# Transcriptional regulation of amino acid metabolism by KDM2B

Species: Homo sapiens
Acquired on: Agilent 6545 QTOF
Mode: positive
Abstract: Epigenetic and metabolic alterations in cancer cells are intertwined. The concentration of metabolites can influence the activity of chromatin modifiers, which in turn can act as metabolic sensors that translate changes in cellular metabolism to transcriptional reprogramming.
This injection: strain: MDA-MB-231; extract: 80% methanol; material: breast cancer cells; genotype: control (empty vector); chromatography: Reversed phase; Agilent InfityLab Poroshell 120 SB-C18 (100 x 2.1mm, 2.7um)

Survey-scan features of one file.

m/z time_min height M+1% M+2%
471.4777 17.98 4.7e5 - -
928.8338 17.98 3.8e5 - -
602.5352 17.98 2.5e5 - -
839.8394 17.98 2.3e5 - -
349.2577 17.98 2.1e5 - -
404.3546 17.98 1.9e5 - -
511.4708 17.99 1.4e6 36 -
585.5077 17.99 1.2e6 - -
606.4755 17.99 8.6e5 - -
536.1647 17.99 7.5e5 42 25
707.6037 17.99 6.7e5 - -
730.4495 17.99 6.2e5 37 -
862.7524 17.99 6.0e5 61 -
89.1158 17.99 5.7e5 - -
450.3567 17.99 3.2e5 - -
745.7091 17.99 1.8e5 - -
486.4509 17.99 1.8e5 - -
982.7970 17.99 1.6e5 - -
405.2988 18.00 8.1e5 - -
638.5350 18.00 5.8e5 52 21
401.3805 18.00 5.4e5 - -
586.3981 18.00 3.6e5 59 -
400.3776 18.00 3.6e5 - -
395.4062 18.00 2.5e5 - -
915.8194 18.00 2.0e5 - -
275.1634 18.00 1.8e5 - -
163.1114 18.00 1.7e5 - -
825.8271 18.01 1.4e6 - -
363.2736 18.01 1.4e6 25 -
477.4152 18.01 7.5e5 - -
680.4327 18.01 7.0e5 - -
452.4266 18.01 6.0e5 - -
383.3507 18.01 5.4e5 - -
385.3481 18.01 5.3e5 - -
386.3038 18.01 5.2e5 - -
810.7894 18.01 4.6e5 64 26
118.1226 18.01 4.1e5 - -
827.8288 18.01 3.6e5 - -
506.4209 18.01 3.6e5 - -
677.5381 18.01 3.2e5 - -
455.3124 18.01 2.4e5 - -
205.1614 18.01 2.3e5 - -
705.5856 18.01 2.2e5 - -
397.3671 18.01 2.2e5 - -
297.1539 18.01 1.7e5 - -
365.3413 18.01 1.6e5 - -
445.4253 18.02 8.0e5 - -
552.4866 18.02 2.8e5 - -
442.3004 18.02 2.2e5 - -
809.8173 18.02 2.1e5 - -
529.4663 18.02 1.9e5 - -
351.2885 18.02 1.5e5 - -
324.3252 18.04 4.7e5 - -
136.1117 18.04 3.5e5 - -
388.3209 18.04 3.2e5 - -
929.8383 18.04 3.1e5 - -
323.2061 18.04 2.1e5 - -
167.1539 18.04 2.0e5 - -
768.7047 18.04 1.7e5 - -
326.3411 18.04 1.6e5 - -
374.3056 18.05 1.4e6 25 -
376.3414 18.05 4.9e5 - -
239.2364 18.05 4.9e5 - -
373.3104 18.05 4.1e5 - -
431.2076 18.05 3.6e5 - -
484.4531 18.05 3.5e5 - -
482.3682 18.05 2.1e5 - -
213.1591 18.05 1.8e5 - -
86.0968 18.06 5.6e5 - -
631.4951 18.06 4.3e5 - -
406.3315 18.06 3.1e5 - -
592.4952 18.06 2.6e5 - -
393.2852 18.06 2.2e5 - -
334.1849 18.06 1.9e5 - -
685.5783 18.06 1.9e5 - -
318.1901 18.06 1.8e5 - -
357.2799 18.06 1.8e5 - -
509.3736 18.07 9.3e5 34 -
708.5953 18.07 9.0e5 - -
680.5467 18.07 5.5e5 56 -
364.3414 18.07 4.8e5 - -
599.5236 18.07 4.4e5 - -
569.4775 18.07 1.8e5 - -
930.8370 18.07 1.8e5 - -
601.4150 18.07 1.6e5 - -
557.4732 18.07 1.5e5 - -
256.2262 18.08 5.6e5 - -
547.4740 18.08 3.5e5 - -
479.3916 18.08 3.5e5 - -
590.5578 18.08 3.2e5 - -
744.7067 18.08 2.7e5 - -
432.4493 18.08 2.5e5 - -
270.2784 18.08 2.2e5 - -
555.4400 18.08 1.7e5 - -
678.2533 18.08 1.7e5 - -
399.3651 18.08 1.6e5 - -
189.1301 18.08 1.6e5 - -
402.3570 18.08 1.6e5 - -
408.3671 18.09 9.4e5 - -
129.9795 18.09 4.2e5 - -
840.8443 18.09 2.2e5 - -
669.5326 18.09 2.2e5 - -
646.5169 18.09 1.8e5 - -
796.7743 18.09 1.7e5 - -
239.1269 18.09 1.6e5 - -
453.3965 18.11 4.1e5 - -
628.1939 18.11 3.8e5 64 -
981.7980 18.11 3.2e5 - -
153.0574 18.11 2.5e5 - -
645.5103 18.11 2.2e5 - -
269.2467 18.11 1.9e5 - -
676.6766 18.11 1.7e5 - -
674.5632 18.11 1.7e5 - -
286.2733 18.13 2.3e5 - -
406.3029 18.13 2.3e5 - -
706.6009 18.14 1.2e6 - -
461.3618 18.14 2.8e5 - -
761.7732 18.14 2.4e5 - -
689.5725 18.14 2.1e5 - -
227.2111 18.14 1.8e5 - -
439.4143 18.14 1.8e5 - -
556.5291 18.14 1.5e5 - -
526.4893 18.15 9.0e5 - -
628.4976 18.15 8.1e5 42 -
438.4395 18.15 7.2e5 - -
522.4363 18.15 6.5e5 - -
673.5641 18.15 4.7e5 - -
980.7954 18.15 3.6e5 - -
632.4987 18.15 2.6e5 - -
337.2215 18.15 2.6e5 - -
914.8177 18.15 2.5e5 - -
499.4719 18.15 1.9e5 - -
864.7526 18.15 1.9e5 - -
694.5625 18.15 1.7e5 - -
509.4223 18.15 1.7e5 - -
760.5782 18.15 1.6e5 - -
386.3518 18.15 1.5e5 - -
354.3359 18.16 7.5e5 32 -
367.3755 18.16 6.3e5 - -
324.3073 18.16 3.2e5 - -
373.3763 18.16 2.5e5 - -
716.5508 18.16 2.1e5 - -
317.3034 18.16 1.8e5 - -
439.2036 18.16 1.7e5 - -
678.5388 18.16 1.7e5 - -
530.4760 18.16 1.6e5 - -
180.1015 18.17 1.5e5 - -
374.2895 18.20 1.5e5 - -
760.7731 18.21 3.6e5 - -
600.4126 18.21 3.5e5 - -
710.5965 18.21 2.6e5 - -
600.5246 18.21 2.3e5 - -
349.2577 18.21 2.2e5 - -
659.5266 18.21 2.2e5 - -
642.4054 18.21 1.6e5 - -
318.2991 18.21 1.6e5 - -
679.4282 18.22 1.2e6 - -
483.3457 18.22 3.7e5 - -
577.5204 18.22 3.0e5 - -
468.4666 18.22 2.9e5 - -
564.5023 18.22 2.6e5 - -
687.5578 18.22 2.5e5 - -
483.4576 18.22 2.3e5 - -
396.4070 18.22 2.2e5 - -
169.0855 18.22 2.2e5 - -
176.1429 18.22 1.8e5 - -
249.1842 18.22 1.5e5 - -
113.0597 18.22 1.5e5 - -
808.8176 18.23 4.7e5 - -
136.0614 18.23 2.7e5 - -
412.2504 18.23 2.0e5 - -
751.5013 18.23 2.0e5 - -
452.3937 18.24 1.2e6 - -
403.2498 18.24 9.8e5 - -
388.3415 18.24 3.2e5 - -
625.3793 18.24 2.1e5 - -
256.2625 18.26 3.4e5 - -
679.6756 18.26 2.4e5 70 -
521.3723 18.26 2.3e5 - -
117.1022 18.26 1.8e5 - -
211.1798 18.27 2.1e5 - -
401.2563 18.27 2.0e5 - -
407.2784 18.27 1.8e5 - -
459.3007 18.28 7.8e5 31 -
658.5253 18.28 4.8e5 - -
130.0496 18.28 3.4e5 - -
489.3120 18.28 2.8e5 - -
404.2532 18.29 2.2e5 - -
452.4256 18.30 3.5e5 43 -
585.5079 18.31 9.7e5 - -
470.4376 18.31 3.2e5 40 -
432.4385 18.31 1.5e5 - -
284.2943 18.31 1.5e5 - -
533.4410 18.32 4.5e5 - -
395.4048 18.32 2.9e5 - -
169.1330 18.32 2.1e5 - -
163.1323 18.34 2.0e5 - -
373.3648 18.34 1.9e5 - -
297.2779 18.35 5.4e5 22 -
108.0808 18.35 2.3e5 - -
